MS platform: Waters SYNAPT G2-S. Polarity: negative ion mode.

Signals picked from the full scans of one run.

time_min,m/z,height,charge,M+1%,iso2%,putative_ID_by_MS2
0.76,165.040,1.9e4,-,-,-,
0.76,149.009,5.0e3,-,-,-,
0.76,260.873,3.4e3,-,-,-,
0.85,173.009,6.3e4,-,-,-,
0.85,216.909,4.8e4,-,-,-,
0.85,254.981,2.2e4,-,-,-,
0.85,124.007,1.6e4,-,-,-,
0.85,175.025,5.4e3,-,-,-,
0.85,358.840,4.2e3,-,-,-,
0.85,456.809,4.1e3,-,-,-,
0.85,232.883,3.9e3,-,-,-,
0.85,374.816,3.2e3,-,-,-,
0.85,145.014,2.1e3,-,-,-,
0.90,167.021,1.1e5,1,6,-,
0.90,129.019,2.2e4,1,5,-,
0.90,264.988,1.2e4,-,-,-,
0.90,205.035,8.9e3,-,-,-,
0.90,124.015,8.4e3,-,-,-,
0.90,286.970,8.0e3,-,-,-,
0.90,336.858,5.8e3,-,-,-,
0.90,147.030,4.9e3,-,-,-,
0.90,218.905,3.2e3,-,-,-,
0.90,113.025,3.1e3,-,-,-,
0.99,191.020,5.4e5,1,5,1,C6H7O7-
0.99,111.009,2.6e5,1,5,1,
0.99,310.969,2.6e4,1,7,-,
0.99,173.987,1.2e4,-,-,-,
0.99,430.918,6.8e3,-,-,-,
0.99,130.999,4.1e3,-,-,-,
1.04,405.027,3.5e4,1,12,3,
1.04,332.951,1.5e4,-,-,-,
1.04,427.009,1.3e4,-,-,-,
1.04,188.986,1.0e4,-,-,-,
1.04,435.956,6.3e3,-,-,-,
1.04,448.991,5.6e3,-,-,-,
1.04,452.901,4.1e3,-,-,-,
1.04,546.958,3.6e3,-,-,-,
1.04,442.982,3.5e3,-,-,-,
1.04,353.995,3.3e3,-,-,-,
1.04,363.880,3.2e3,-,-,-,
1.04,421.000,2.7e3,1,14,-,
1.04,348.924,2.6e3,-,-,-,
1.04,457.938,2.6e3,-,-,-,
1.10,464.964,2.5e3,-,-,-,
1.10,387.017,2.4e3,-,-,-,
1.10,354.933,2.3e3,-,-,-,
1.18,302.051,1.1e4,-,-,-,
1.18,240.051,1.0e4,-,-,-,
1.18,342.043,8.8e3,-,-,-,
1.18,128.035,5.2e3,-,-,-,
1.18,249.007,4.3e3,-,-,-,
1.18,440.010,2.9e3,-,-,-,
1.24,260.023,1.0e5,-,-,-,C9H10NO6S-
1.24,282.004,2.8e4,-,-,-,
1.24,227.997,2.1e4,1,10,4,C8H6NO5S-
1.24,222.991,1.9e4,1,8,7,
1.24,204.981,1.4e4,-,-,-,
1.24,189.040,1.0e4,-,-,-,
1.24,379.971,4.1e3,-,-,-,
1.24,365.134,4.0e3,-,-,-,
1.24,180.066,4.0e3,-,-,-,
1.24,381.047,3.4e3,-,-,-,
1.24,220.976,3.3e3,-,-,-,
1.32,218.997,2.6e4,-,-,-,C7H7O6S-
1.32,214.017,9.3e3,-,-,-,
1.32,225.062,7.5e3,-,-,-,
1.32,197.068,7.3e3,-,-,-,
1.32,147.030,6.9e3,-,-,-,
1.32,190.965,3.6e3,-,-,-,
1.32,117.019,2.6e3,-,-,-,
1.38,192.981,1.9e4,1,5,-,
1.38,263.022,1.0e4,1,13,17,
1.38,205.035,3.8e3,-,-,-,
1.38,147.066,3.2e3,-,-,-,
1.38,267.095,2.3e3,-,-,-,
1.46,324.072,5.3e3,-,-,-,
1.46,167.035,4.2e3,-,-,-,
1.46,161.046,2.8e3,-,-,-,
1.46,258.044,2.6e3,-,-,-,
1.46,216.034,2.2e3,-,-,-,
1.51,232.028,1.8e4,-,-,-,C8H10NO5S-
1.51,197.046,1.6e4,-,-,-,C9H9O5-
1.51,188.986,7.8e3,-,-,-,
1.51,137.025,6.2e3,-,-,-,
1.51,232.976,5.9e3,-,-,-,
1.51,152.072,2.1e3,-,-,-,
1.57,188.002,6.7e4,1,8,-,C6H6NO4S-
1.57,182.046,2.1e4,-,-,-,
1.57,138.056,1.4e4,-,-,-,
1.57,180.053,1.3e4,-,-,-,
1.57,319.066,1.0e4,1,14,-,
1.57,328.044,5.9e3,1,13,-,
1.57,108.046,5.4e3,-,-,-,
1.57,144.067,4.3e3,-,-,-,
1.65,383.118,1.9e4,-,-,-,
1.65,215.103,1.1e4,-,-,-,
1.65,219.077,5.0e3,-,-,-,
1.71,181.036,9.2e4,-,-,-,
1.71,177.022,3.5e4,-,-,-,
1.71,234.991,4.3e3,-,-,-,
1.71,187.109,3.7e3,-,-,-,
1.71,265.092,2.6e3,-,-,-,
1.79,218.997,9.7e4,1,7,4,C7H7O6S-
1.79,315.071,5.2e3,-,-,-,
1.79,138.031,4.9e3,-,-,-,
1.79,246.044,3.5e3,-,-,-,
1.79,202.072,3.0e3,-,-,-,
1.79,299.034,2.2e3,-,-,-,
1.85,274.002,2.1e5,-,-,-,4-Hydroxyhippuric acid sulfate; C9H9NO7S [M-H]-
1.85,165.042,1.6e5,-,-,-,C6H5N4O2-
1.85,264.054,2.5e4,-,-,-,
1.85,161.045,1.5e4,-,-,-,
1.85,197.045,1.2e4,-,-,-,
1.85,310.114,1.2e4,1,12,-,
1.85,270.109,8.4e3,-,-,-,
1.85,263.022,8.1e3,1,14,-,
1.85,108.021,4.8e3,-,-,-,
1.85,307.049,2.5e3,-,-,-,
1.85,101.024,2.4e3,-,-,-,
1.85,117.056,2.4e3,-,-,-,
1.93,377.144,2.6e4,-,-,-,
1.93,167.035,1.7e4,-,-,-,
1.93,220.976,1.4e4,-,-,-,
1.93,249.062,1.0e4,-,-,-,
1.93,137.024,9.7e3,-,-,-,
1.93,383.101,6.6e3,-,-,-,
1.93,345.081,6.4e3,-,-,-,
1.93,300.052,6.3e3,-,-,-,
1.93,277.002,5.6e3,-,-,-,
1.93,229.119,4.8e3,-,-,-,
1.93,131.035,4.8e3,-,-,-,
1.93,366.082,4.2e3,-,-,-,
1.93,333.082,4.0e3,-,-,-,
1.93,124.040,3.4e3,-,-,-,
1.93,355.065,3.0e3,-,-,-,
1.93,173.082,2.8e3,-,-,-,
1.93,241.976,2.7e3,-,-,-,
1.93,301.056,2.7e3,-,-,-,
1.99,206.997,4.7e5,-,-,-,C6H7O6S-
1.99,195.052,1.8e5,1,8,-,C7H7N4O3-
1.99,278.070,5.7e4,-,-,-,C10H16NO6S-
1.99,227.997,4.0e4,1,10,-,C8H6NO5S-
1.99,303.072,3.1e4,-,-,-,
1.99,357.081,2.5e4,-,-,-,
1.99,249.007,2.0e4,1,11,-,
1.99,279.098,1.2e4,-,-,-,
1.99,232.976,1.0e4,1,13,-,
1.99,148.041,6.0e3,-,-,-,
1.99,145.062,5.2e3,-,-,-,
1.99,183.030,4.2e3,-,-,-,
1.99,264.091,3.5e3,-,-,-,
1.99,153.019,3.4e3,-,-,-,
1.99,379.063,3.4e3,-,-,-,
1.99,231.087,3.3e3,-,-,-,
1.99,275.113,2.9e3,-,-,-,
1.99,189.077,2.7e3,-,-,-,
1.99,277.038,2.6e3,-,-,-,
1.99,258.007,2.4e3,-,-,-,
2.05,246.992,7.1e4,1,9,-,C8H7O7S-
2.05,233.013,3.0e4,-,-,-,
2.05,160.040,1.2e4,-,-,-,
2.05,203.002,1.1e4,-,-,-,
2.05,284.125,1.1e4,-,-,-,
2.05,227.104,9.8e3,-,-,-,
2.05,267.097,9.5e3,-,-,-,
2.05,343.066,8.0e3,-,-,-,
2.05,389.106,6.1e3,-,-,-,
2.05,123.045,5.4e3,-,-,-,
2.05,324.117,3.8e3,-,-,-,
2.05,153.056,3.8e3,-,-,-,
2.05,139.040,3.6e3,-,-,-,
2.05,329.085,3.1e3,-,-,-,
2.05,124.016,3.0e3,-,-,-,
2.13,204.981,1.9e5,-,-,-,C6H5O6S-
2.13,194.046,1.6e5,-,-,-,
2.13,375.129,1.5e5,1,15,-,
2.13,361.149,9.4e4,1,15,-,
2.13,150.056,6.0e4,-,-,-,
2.13,258.991,3.5e4,-,-,-,
2.13,144.045,2.6e4,1,16,-,
2.13,319.102,2.5e4,-,-,-,
2.13,125.024,2.3e4,-,-,-,
2.13,415.159,2.2e4,-,-,-,
2.13,250.071,1.1e4,-,-,-,
2.13,397.111,9.9e3,-,-,-,
2.13,543.131,7.1e3,-,-,-,
2.13,399.091,6.8e3,-,-,-,
2.13,162.023,5.8e3,-,-,-,
2.13,169.014,4.9e3,-,-,-,
2.13,417.174,4.7e3,-,-,-,
2.13,270.008,4.6e3,-,-,-,
2.13,341.084,4.5e3,-,-,-,
2.13,288.054,4.3e3,-,-,-,
2.13,123.009,3.0e3,-,-,-,
2.13,337.053,2.2e3,-,-,-,
2.13,348.117,2.2e3,-,-,-,
2.19,188.986,5.7e5,-,-,-,C6H5O5S-
2.19,303.017,2.2e5,-,-,-,
2.19,109.030,8.0e4,-,-,-,
2.19,121.030,4.3e4,-,-,-,
